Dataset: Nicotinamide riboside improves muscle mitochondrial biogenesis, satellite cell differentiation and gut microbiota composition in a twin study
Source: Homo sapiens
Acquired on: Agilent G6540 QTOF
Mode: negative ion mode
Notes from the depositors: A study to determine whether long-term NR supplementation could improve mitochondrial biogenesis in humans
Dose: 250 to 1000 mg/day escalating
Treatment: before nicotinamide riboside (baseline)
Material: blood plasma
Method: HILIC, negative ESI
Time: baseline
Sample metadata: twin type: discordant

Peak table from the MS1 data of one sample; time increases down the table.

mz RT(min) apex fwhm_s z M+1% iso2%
853.008 0.46 1.3e3 17 - - -
847.007 0.46 1.3e3 23 - - -
757.002 0.46 1.3e3 37 - - -
843.004 0.46 1.2e3 10 - - -
883.012 0.46 1.1e3 14 - - -
855.004 0.46 1.1e3 13 - - -
927.007 0.46 1.1e3 33 - - -
949.013 0.46 1.1e3 21 - - -
987.010 0.46 1.1e3 24 - - -
951.007 0.46 1.0e3 20 - - -
1029.012 0.46 9.4e2 13 - - -
699.015 0.47 1.5e3 5 - - -
761.004 0.47 1.5e3 39 - - -
791.013 0.47 1.5e3 5 - - -
769.006 0.47 1.5e3 31 - - -
779.004 0.47 1.5e3 23 - - -
825.006 0.47 1.5e3 28 - - -
789.005 0.47 1.4e3 21 - - -
720.999 0.47 1.4e3 54 - - -
272.998 0.47 1.4e3 5 - - -
733.000 0.47 1.4e3 28 - - -
867.010 0.47 1.3e3 4 - - -
841.008 0.47 1.3e3 17 - - -
815.008 0.47 1.3e3 31 - - -
933.004 0.47 1.3e3 38 - - -
893.007 0.47 1.2e3 43 - - -
805.000 0.47 1.2e3 12 - - -
803.007 0.47 1.2e3 18 - - -
837.005 0.47 1.2e3 28 - - -
907.012 0.47 1.2e3 13 - - -
889.005 0.47 1.2e3 38 - - -
819.011 0.47 1.2e3 15 - - -
897.010 0.47 1.2e3 17 - - -
849.006 0.47 1.1e3 19 - - -
260.997 0.47 1.1e3 7 - - -
939.006 0.47 1.1e3 50 - - -
879.008 0.47 1.1e3 35 - - -
246.993 0.47 1.1e3 6 - - -
1065.014 0.47 1.1e3 18 - - -
991.009 0.47 1.0e3 7 - - -
